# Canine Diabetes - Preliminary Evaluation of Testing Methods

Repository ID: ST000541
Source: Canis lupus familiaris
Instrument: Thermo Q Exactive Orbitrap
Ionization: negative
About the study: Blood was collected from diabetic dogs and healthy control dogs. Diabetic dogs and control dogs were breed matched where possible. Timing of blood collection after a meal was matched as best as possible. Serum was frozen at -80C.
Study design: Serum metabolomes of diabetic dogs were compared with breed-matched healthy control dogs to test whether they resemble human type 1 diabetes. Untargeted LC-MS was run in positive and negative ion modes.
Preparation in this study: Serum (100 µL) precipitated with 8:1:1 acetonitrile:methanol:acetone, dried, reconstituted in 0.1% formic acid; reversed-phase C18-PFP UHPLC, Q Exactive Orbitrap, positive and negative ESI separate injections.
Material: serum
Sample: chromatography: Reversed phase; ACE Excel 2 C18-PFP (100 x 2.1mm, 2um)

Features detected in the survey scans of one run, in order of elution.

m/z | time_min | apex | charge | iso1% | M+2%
89.076 | 4.52 | 9.0e4 | - | - | -
88.901 | 4.52 | 8.8e4 | - | - | -
93.008 | 4.54 | 8.3e4 | - | - | -
92.007 | 4.55 | 1.6e5 | - | - | -
89.010 | 4.55 | 2.4e5 | - | - | -
88.899 | 4.59 | 9.5e4 | - | - | -
228.960 | 4.59 | 4.0e5 | - | - | -
92.007 | 4.62 | 1.6e5 | - | - | -
240.911 | 4.65 | 9.1e4 | - | - | -
88.899 | 4.66 | 1.7e5 | - | - | -
131.035 | 4.68 | 4.9e5 | 1 | 7 | -
88.965 | 4.70 | 2.4e5 | - | - | -
89.075 | 4.70 | 1.8e5 | - | - | -
88.899 | 4.71 | 1.6e5 | - | - | -
160.842 | 4.72 | 2.6e5 | - | - | -
162.839 | 4.73 | 2.6e5 | - | - | -
278.980 | 4.74 | 7.8e4 | - | - | -
298.917 | 4.74 | 2.3e5 | - | - | -
172.940 | 4.75 | 2.8e5 | - | - | -
382.099 | 4.75 | 1.8e5 | - | - | -
88.899 | 4.75 | 1.5e5 | - | - | -
88.901 | 4.76 | 1.1e5 | - | - | -
164.836 | 4.76 | 8.7e4 | - | - | -
72.992 | 4.77 | 2.8e5 | - | - | -
100.988 | 4.77 | 1.7e5 | - | - | -
89.010 | 4.78 | 2.4e5 | - | - | -
198.936 | 4.78 | 1.7e5 | - | - | -
92.007 | 4.78 | 1.5e5 | - | - | -
89.077 | 4.80 | 7.6e4 | - | - | -
88.966 | 4.81 | 2.3e5 | - | - | -
89.075 | 4.84 | 1.1e5 | - | - | -
88.899 | 4.85 | 9.0e4 | - | - | -
92.007 | 4.88 | 1.6e5 | - | - | -
89.076 | 4.89 | 1.0e5 | - | - | -
117.056 | 4.89 | 2.3e5 | - | - | -
232.028 | 4.92 | 2.3e5 | - | - | -
89.075 | 4.92 | 1.8e5 | - | - | -
88.899 | 4.92 | 1.6e5 | - | - | -
216.930 | 4.95 | 1.7e5 | - | - | -
88.900 | 4.96 | 1.4e5 | - | - | -
89.077 | 4.96 | 9.6e4 | - | - | -
186.965 | 4.98 | 1.9e5 | - | - | -
218.946 | 5.01 | 5.4e5 | - | - | -
92.007 | 5.02 | 1.6e5 | - | - | -
92.007 | 5.07 | 1.6e5 | - | - | -
89.075 | 5.08 | 1.6e5 | - | - | -
176.936 | 5.08 | 8.2e4 | - | - | -
88.899 | 5.08 | 1.2e5 | - | - | -
89.024 | 5.10 | 2.1e5 | - | - | -
203.056 | 5.11 | 8.4e4 | - | - | -
88.965 | 5.11 | 2.4e5 | - | - | -
88.967 | 5.18 | 2.1e5 | - | - | -
334.921 | 5.18 | 1.3e5 | - | - | -
89.010 | 5.18 | 2.5e5 | - | - | -
88.965 | 5.20 | 2.4e5 | - | - | -
89.075 | 5.23 | 1.3e5 | - | - | -
100.988 | 5.24 | 1.6e5 | - | - | -
88.899 | 5.24 | 1.3e5 | - | - | -
117.056 | 5.25 | 7.8e4 | - | - | -
89.076 | 5.28 | 9.7e4 | - | - | -
88.899 | 5.31 | 1.7e5 | - | - | -
418.903 | 5.31 | 2.2e5 | - | - | -
89.075 | 5.35 | 1.6e5 | - | - | -
88.901 | 5.36 | 1.2e5 | - | - | -
134.994 | 5.41 | 2.9e5 | - | - | -
153.023 | 5.42 | 2.4e5 | - | - | -
89.075 | 5.44 | 1.2e5 | - | - | -
88.901 | 5.45 | 7.5e4 | - | - | -
89.010 | 5.47 | 2.3e5 | - | - | -
88.965 | 5.50 | 2.0e5 | - | - | -
89.075 | 5.50 | 1.2e5 | - | - | -
88.899 | 5.50 | 1.4e5 | - | - | -
88.965 | 5.55 | 2.2e5 | - | - | -
92.007 | 5.55 | 1.6e5 | - | - | -
89.075 | 5.55 | 1.7e5 | - | - | -
88.899 | 5.56 | 1.4e5 | - | - | -
88.900 | 5.57 | 1.7e5 | - | - | -
89.077 | 5.57 | 8.1e4 | - | - | -
89.075 | 5.62 | 7.3e4 | - | - | -
89.010 | 5.63 | 2.3e5 | - | - | -
100.988 | 5.63 | 1.6e5 | - | - | -
266.089 | 5.66 | 1.0e5 | 1 | 10 | -
302.066 | 5.66 | 4.6e5 | 1 | 13 | 30
134.047 | 5.66 | 2.5e5 | - | - | -
356.085 | 5.67 | 1.5e5 | - | - | -
402.090 | 5.67 | 7.5e4 | - | - | -
89.075 | 5.68 | 1.6e5 | - | - | -
88.899 | 5.69 | 1.5e5 | - | - | -
89.077 | 5.70 | 1.4e5 | - | - | -
88.901 | 5.70 | 1.1e5 | - | - | -
92.007 | 5.70 | 1.6e5 | - | - | -
161.046 | 5.75 | 9.7e4 | - | - | -
93.008 | 5.76 | 7.9e4 | - | - | -
185.043 | 5.76 | 1.3e5 | - | - | -
100.988 | 5.80 | 1.1e5 | - | - | -
89.075 | 5.81 | 1.1e5 | - | - | -
92.007 | 5.82 | 1.6e5 | - | - | -
89.075 | 5.83 | 9.6e4 | - | - | -
288.052 | 5.83 | 9.2e4 | 1 | 17 | -
88.899 | 5.83 | 9.4e4 | - | - | -
100.988 | 5.86 | 1.3e5 | - | - | -
89.076 | 5.86 | 7.5e4 | - | - | -
149.009 | 5.86 | 7.6e4 | - | - | -
245.114 | 5.86 | 1.4e5 | 1 | 14 | -
92.007 | 5.90 | 1.6e5 | - | - | -
264.055 | 5.90 | 1.9e5 | - | - | -
92.007 | 5.93 | 1.5e5 | - | - | -
153.023 | 5.94 | 6.3e5 | - | - | -
100.988 | 5.94 | 1.0e5 | - | - | -
160.842 | 5.96 | 3.1e5 | - | - | -
185.043 | 5.96 | 2.8e5 | 1 | 7 | -
164.836 | 5.96 | 1.0e5 | - | - | -
273.146 | 5.96 | 7.6e4 | 1 | 9 | -
247.013 | 5.96 | 1.1e5 | - | - | -
229.033 | 5.96 | 1.0e5 | - | - | -
162.839 | 5.97 | 2.8e5 | - | - | -
92.025 | 5.98 | 1.3e5 | - | - | -
100.988 | 6.00 | 9.0e4 | - | - | -
89.075 | 6.00 | 9.3e4 | - | - | -
92.007 | 6.02 | 1.6e5 | - | - | -
92.025 | 6.02 | 1.6e5 | - | - | -
230.013 | 6.03 | 9.6e4 | - | - | -
88.965 | 6.06 | 1.6e5 | - | - | -
103.015 | 6.06 | 1.4e5 | - | - | -
127.999 | 6.06 | 7.7e4 | - | - | -
246.073 | 6.08 | 1.2e5 | 1 | 6 | -
155.010 | 6.09 | 8.7e4 | - | - | -
115.999 | 6.09 | 9.1e4 | - | - | -
100.988 | 6.09 | 8.8e4 | - | - | -
313.079 | 6.10 | 4.3e5 | 1 | 14 | -
379.051 | 6.10 | 3.5e5 | 1 | 15 | -
269.089 | 6.10 | 2.5e5 | 1 | 10 | -
131.035 | 6.10 | 2.0e5 | - | - | -
397.031 | 6.10 | 3.0e5 | 1 | 14 | -
557.136 | 6.10 | 2.1e5 | 1 | 31 | 4
381.067 | 6.10 | 1.2e5 | - | - | -
368.085 | 6.10 | 1.0e5 | 1 | 24 | -
625.153 | 6.10 | 9.2e4 | 1 | 29 | -
135.031 | 6.11 | 4.6e5 | 1 | 6 | -
325.032 | 6.11 | 1.9e5 | 1 | 9 | 29
365.050 | 6.11 | 1.2e5 | - | - | -
403.048 | 6.11 | 1.2e5 | - | - | -
158.009 | 6.11 | 1.0e5 | - | - | -
115.015 | 6.11 | 8.6e4 | - | - | -
208.065 | 6.11 | 4.0e5 | 1 | 12 | -
92.025 | 6.12 | 1.8e5 | - | - | -
89.075 | 6.13 | 1.1e5 | - | - | -
160.025 | 6.13 | 8.4e4 | - | - | -
88.899 | 6.14 | 9.3e4 | - | - | -
92.025 | 6.17 | 1.9e5 | - | - | -
146.961 | 6.17 | 3.0e5 | - | - | -
181.037 | 6.19 | 2.1e5 | 1 | 6 | -
89.010 | 6.20 | 1.5e5 | - | - | -
75.008 | 6.20 | 1.8e5 | - | - | -
159.066 | 6.21 | 2.6e5 | 1 | 9 | -
88.965 | 6.21 | 1.3e5 | - | - | -
142.087 | 6.21 | 1.1e5 | - | - | -
169.098 | 6.22 | 1.7e5 | - | - | -
162.023 | 6.22 | 7.6e4 | - | - | -
201.015 | 6.22 | 8.5e4 | - | - | -
118.015 | 6.23 | 2.1e5 | - | - | -
148.025 | 6.23 | 1.5e5 | - | - | -
146.010 | 6.23 | 1.1e5 | - | - | -
275.071 | 6.23 | 8.7e4 | - | - | -
103.003 | 6.23 | 4.1e5 | - | - | -
130.015 | 6.24 | 5.9e5 | - | - | -
372.080 | 6.24 | 5.3e5 | 1 | 18 | -
328.090 | 6.24 | 4.6e5 | 1 | 14 | -
318.061 | 6.24 | 2.2e5 | 1 | 12 | 32
350.072 | 6.24 | 2.1e5 | 1 | 17 | -
157.025 | 6.24 | 1.5e5 | - | - | -
169.025 | 6.24 | 1.3e5 | - | - | -
144.030 | 6.24 | 1.2e5 | - | - | -
170.092 | 6.24 | 3.1e5 | - | - | -
92.025 | 6.24 | 1.9e5 | - | - | -
310.002 | 6.24 | 1.3e5 | 1 | 18 | -
187.036 | 6.24 | 1.1e5 | - | - | -
294.030 | 6.24 | 6.0e5 | 1 | 13 | -
300.047 | 6.24 | 1.8e5 | 1 | 13 | -
148.955 | 6.24 | 1.7e5 | - | - | -
132.995 | 6.24 | 1.6e5 | - | - | -
132.030 | 6.24 | 1.6e5 | - | - | -
316.067 | 6.24 | 1.5e5 | 1 | 20 | -
226.072 | 6.24 | 9.3e4 | - | - | -
117.019 | 6.24 | 8.7e4 | - | - | -
210.972 | 6.24 | 8.7e4 | - | - | -
362.017 | 6.25 | 1.2e5 | - | - | -
338.019 | 6.25 | 9.7e4 | 1 | 24 | -
289.945 | 6.25 | 7.9e4 | - | - | -
180.067 | 6.25 | 1.6e5 | - | - | -
97.004 | 6.25 | 2.6e5 | - | - | -
138.031 | 6.26 | 2.3e5 | 1 | 6 | -
114.020 | 6.26 | 3.1e5 | - | - | -
139.015 | 6.26 | 1.1e5 | - | - | -
96.009 | 6.26 | 1.1e5 | - | - | -
217.989 | 6.26 | 7.7e4 | - | - | -
142.015 | 6.27 | 1.1e5 | - | - | -
187.061 | 6.27 | 7.4e4 | - | - | -
112.004 | 6.28 | 2.0e5 | - | - | -
208.976 | 6.28 | 9.0e4 | - | - | -
246.098 | 6.29 | 8.4e4 | - | - | -
159.030 | 6.30 | 1.0e5 | - | - | -
209.007 | 6.30 | 2.0e5 | 1 | 8 | -
203.002 | 6.31 | 6.1e5 | 1 | 8 | 5
359.073 | 6.32 | 8.2e4 | - | - | -
315.083 | 6.32 | 2.0e5 | 1 | 14 | -
137.036 | 6.32 | 1.6e5 | - | - | -
305.055 | 6.32 | 1.4e5 | 1 | 18 | 35
92.025 | 6.32 | 2.0e5 | - | - | -
89.075 | 6.35 | 9.7e4 | - | - | -
346.089 | 6.35 | 2.3e5 | 1 | 15 | -
92.007 | 6.35 | 1.7e5 | - | - | -
256.094 | 6.35 | 7.5e4 | - | - | -
290.055 | 6.36 | 6.2e5 | 1 | 12 | 33
254.078 | 6.36 | 4.3e5 | 1 | 10 | -
390.079 | 6.36 | 3.3e5 | 1 | 17 | -
412.061 | 6.36 | 1.5e5 | 1 | 19 | -
368.071 | 6.36 | 4.1e5 | 1 | 12 | -
206.997 | 6.36 | 1.8e5 | - | - | -
92.025 | 6.37 | 2.0e5 | - | - | -
159.077 | 6.38 | 1.8e5 | 1 | 10 | -
116.072 | 6.38 | 1.5e5 | - | - | -
92.025 | 6.39 | 2.1e5 | - | - | -
278.065 | 6.39 | 1.7e5 | 1 | 15 | -
88.966 | 6.40 | 9.3e4 | - | - | -
220.065 | 6.41 | 1.1e5 | - | - | -
220.976 | 6.42 | 8.1e4 | - | - | -
257.078 | 6.44 | 7.3e4 | - | - | -
89.010 | 6.44 | 1.0e5 | - | - | -
89.024 | 6.45 | 2.5e5 | - | - | -
98.024 | 6.47 | 2.4e5 | - | - | -
294.066 | 6.47 | 1.3e5 | - | - | -
127.015 | 6.47 | 1.4e5 | - | - | -
246.073 | 6.49 | 3.4e5 | 1 | 8 | -
282.050 | 6.49 | 2.3e5 | 1 | 8 | 30
178.977 | 6.49 | 1.0e5 | - | - | -
360.066 | 6.49 | 8.2e4 | - | - | -
275.065 | 6.49 | 5.8e5 | 1 | 12 | -
337.035 | 6.49 | 1.5e5 | 1 | 16 | -
209.093 | 6.49 | 1.3e5 | 1 | 11 | -
343.052 | 6.49 | 9.6e4 | - | - | -
146.061 | 6.49 | 8.3e4 | - | - | -
236.056 | 6.49 | 1.5e5 | 1 | 17 | -
173.045 | 6.50 | 3.4e5 | 1 | 6 | -
144.045 | 6.50 | 1.2e5 | - | - | -
156.067 | 6.50 | 1.1e5 | - | - | -
126.020 | 6.50 | 8.9e4 | - | - | -
92.025 | 6.51 | 2.1e5 | - | - | -
99.020 | 6.52 | 1.8e5 | - | - | -
102.019 | 6.52 | 1.3e5 | - | - | -
171.041 | 6.53 | 1.2e5 | - | - | -
153.031 | 6.53 | 1.1e5 | - | - | -
92.025 | 6.55 | 2.3e5 | - | - | -
88.966 | 6.56 | 1.0e5 | - | - | -
205.072 | 6.56 | 9.9e4 | - | - | -
161.082 | 6.57 | 1.0e5 | - | - | -
283.068 | 6.57 | 7.4e4 | - | - | -
303.083 | 6.59 | 1.4e5 | 1 | 11 | -
293.054 | 6.59 | 1.2e5 | 1 | 14 | 32
301.056 | 6.61 | 2.8e5 | 1 | 14 | -
92.928 | 6.62 | 1.0e5 | - | - | -
188.093 | 6.62 | 8.8e4 | - | - | -
88.965 | 6.62 | 8.7e4 | - | - | -
84.009 | 6.63 | 4.5e5 | 1 | 5 | -
286.091 | 6.63 | 1.4e5 | 1 | 16 | -
308.099 | 6.63 | 1.2e5 | 1 | 13 | -
96.009 | 6.63 | 1.1e5 | - | - | -
169.098 | 6.63 | 3.4e5 | 1 | 8 | -
142.087 | 6.64 | 2.5e5 | - | - | -
203.002 | 6.64 | 1.2e5 | - | - | -
92.007 | 6.64 | 1.7e5 | - | - | -
188.056 | 6.64 | 9.3e4 | - | - | -
86.024 | 6.64 | 7.7e4 | - | - | -
96.009 | 6.65 | 9.8e4 | - | - | -
219.077 | 6.66 | 2.4e5 | 1 | 12 | -
149.028 | 6.67 | 1.2e5 | - | - | -
289.086 | 6.68 | 1.2e5 | 1 | 20 | -
92.007 | 6.69 | 1.7e5 | - | - | -
281.089 | 6.69 | 1.2e5 | - | - | -
250.969 | 6.69 | 7.3e4 | - | - | -
143.046 | 6.70 | 7.3e4 | - | - | -
129.031 | 6.71 | 1.1e5 | - | - | -
158.082 | 6.71 | 9.4e4 | - | - | -
296.100 | 6.72 | 9.1e4 | - | - | -
327.095 | 6.73 | 3.6e5 | 1 | 11 | -
317.065 | 6.73 | 1.3e5 | 1 | 12 | 34
130.087 | 6.73 | 8.3e4 | - | - | -
225.088 | 6.73 | 5.6e5 | 1 | 11 | -
248.989 | 6.73 | 2.2e5 | 1 | 12 | 9
186.041 | 6.73 | 1.4e5 | - | - | -
365.135 | 6.73 | 8.7e4 | - | - | -
92.007 | 6.74 | 1.6e5 | - | - | -
315.083 | 6.75 | 1.1e5 | - | - | -
322.087 | 6.75 | 9.3e4 | 1 | 20 | -
212.054 | 6.75 | 8.7e4 | - | - | -
361.089 | 6.75 | 8.1e4 | - | - | -
143.071 | 6.76 | 1.8e5 | - | - | -
168.067 | 6.77 | 7.8e4 | - | - | -
92.025 | 6.77 | 2.0e5 | - | - | -
96.009 | 6.77 | 1.1e5 | - | - | -
234.974 | 6.79 | 4.9e5 | 1 | 10 | 10
246.992 | 6.79 | 1.5e5 | 1 | 10 | -
261.985 | 6.80 | 2.9e5 | 1 | 9 | 8
235.072 | 6.80 | 3.9e5 | 1 | 14 | -
167.035 | 6.80 | 1.2e5 | - | - | -
180.041 | 6.80 | 7.7e4 | - | - | -
218.997 | 6.81 | 3.9e5 | 1 | 7 | 4
187.109 | 6.81 | 7.5e4 | - | - | -
284.089 | 6.81 | 1.6e5 | 1 | 11 | -
330.094 | 6.81 | 1.2e5 | - | - | -
92.007 | 6.83 | 1.8e5 | - | - | -
245.114 | 6.83 | 3.8e5 | 1 | 13 | -
227.104 | 6.83 | 1.2e5 | 1 | 15 | -
157.051 | 6.84 | 2.4e5 | - | - | -
92.025 | 6.84 | 2.0e5 | - | - | -
108.020 | 6.84 | 1.1e5 | - | - | -
290.034 | 6.84 | 2.3e5 | 1 | 13 | -
152.047 | 6.85 | 1.9e5 | - | - | -
197.043 | 6.87 | 3.1e5 | - | - | -
230.997 | 6.87 | 1.9e5 | 1 | 9 | -
288.018 | 6.87 | 1.7e5 | 1 | 13 | -
259.013 | 6.87 | 1.1e5 | - | - | -
131.071 | 6.87 | 2.5e5 | 1 | 10 | -
182.046 | 6.87 | 1.7e5 | - | - | -
92.007 | 6.88 | 1.8e5 | - | - | -
470.151 | 6.88 | 1.1e5 | 1 | 19 | -
219.078 | 6.88 | 2.3e5 | 1 | 14 | -
176.986 | 6.88 | 7.9e4 | - | - | -
226.036 | 6.89 | 1.4e5 | 1 | 11 | -
345.119 | 6.90 | 9.7e4 | - | - | -
243.992 | 6.90 | 8.8e4 | - | - | -
309.157 | 6.90 | 8.8e4 | 1 | 14 | -
193.054 | 6.91 | 1.2e5 | - | - | -
127.040 | 6.92 | 1.4e5 | - | - | -
435.141 | 6.93 | 7.9e4 | 1 | 25 | -
303.072 | 6.94 | 1.0e5 | 1 | 12 | -
92.025 | 6.94 | 1.9e5 | - | - | -
249.038 | 6.94 | 1.1e5 | 1 | 14 | -
174.056 | 6.95 | 5.1e5 | - | - | -
125.036 | 6.95 | 2.2e5 | - | - | -
176.039 | 6.95 | 1.6e5 | - | - | -
121.030 | 6.95 | 2.7e5 | - | - | -
92.007 | 6.95 | 1.7e5 | - | - | -
242.043 | 6.95 | 9.3e4 | - | - | -
141.031 | 6.95 | 3.0e5 | - | - | -
111.020 | 6.95 | 1.8e5 | - | - | -
155.046 | 6.95 | 8.2e4 | - | - | -
89.024 | 6.96 | 2.3e5 | - | - | -
122.036 | 6.96 | 1.9e5 | - | - | -
107.025 | 6.96 | 1.6e5 | - | - | -
123.020 | 6.96 | 1.3e5 | - | - | -
229.119 | 6.97 | 5.3e5 | 1 | 11 | -
309.109 | 6.97 | 2.2e5 | 1 | 17 | -
308.117 | 6.97 | 7.5e4 | - | - | -
92.007 | 6.98 | 1.7e5 | - | - | -
277.083 | 6.99 | 7.5e4 | 1 | 19 | -
303.072 | 6.99 | 1.1e5 | 1 | 13 | -
226.070 | 6.99 | 8.3e4 | - | - | -
307.076 | 7.01 | 1.0e5 | 1 | 18 | -
315.072 | 7.02 | 1.2e5 | 1 | 15 | -
92.007 | 7.02 | 1.8e5 | - | - | -
131.071 | 7.03 | 8.9e4 | - | - | -
310.116 | 7.04 | 3.1e5 | 1 | 15 | -
218.997 | 7.04 | 1.8e5 | 1 | 8 | -
336.112 | 7.04 | 1.1e5 | 1 | 16 | -
109.029 | 7.04 | 8.7e4 | - | - | -
167.033 | 7.04 | 1.7e5 | - | - | -
213.038 | 7.04 | 1.0e5 | - | - | -
229.003 | 7.04 | 8.9e4 | - | - | -
92.007 | 7.06 | 1.8e5 | - | - | -
92.025 | 7.06 | 1.8e5 | - | - | -
302.136 | 7.07 | 1.6e5 | 1 | 11 | -
127.051 | 7.07 | 9.6e4 | - | - | -
276.049 | 7.08 | 2.9e5 | 1 | 12 | -
275.089 | 7.09 | 2.3e5 | 1 | 12 | -
226.070 | 7.10 | 1.6e5 | - | - | -
116.072 | 7.10 | 8.0e4 | - | - | -
227.104 | 7.11 | 2.8e5 | 1 | 12 | -
238.018 | 7.11 | 2.8e5 | 1 | 12 | -
184.061 | 7.11 | 1.8e5 | - | - | -
162.023 | 7.12 | 1.3e5 | 1 | 14 | -
259.076 | 7.12 | 1.3e5 | 1 | 18 | -
233.012 | 7.12 | 2.2e5 | - | - | -
284.035 | 7.14 | 4.3e5 | 1 | 10 | 4
245.114 | 7.14 | 4.3e5 | 1 | 12 | -
165.023 | 7.14 | 3.7e5 | - | - | -
267.096 | 7.14 | 7.9e4 | - | - | -
176.075 | 7.14 | 8.3e4 | 1 | 20 | -
308.117 | 7.16 | 9.4e4 | 1 | 13 | -
259.130 | 7.16 | 2.8e5 | 1 | 12 | -
204.981 | 7.18 | 3.0e5 | 1 | 6 | -
321.107 | 7.18 | 1.2e5 | 1 | 13 | -
254.013 | 7.18 | 9.6e4 | - | - | -
279.102 | 7.19 | 2.8e5 | 1 | 13 | -
302.068 | 7.19 | 9.7e4 | - | - | -
229.156 | 7.19 | 8.9e4 | 1 | 15 | -
233.012 | 7.20 | 3.5e5 | 1 | 10 | 5
95.025 | 7.20 | 7.4e4 | - | - | -
92.007 | 7.21 | 1.7e5 | - | - | -
245.114 | 7.21 | 9.7e4 | - | - | -
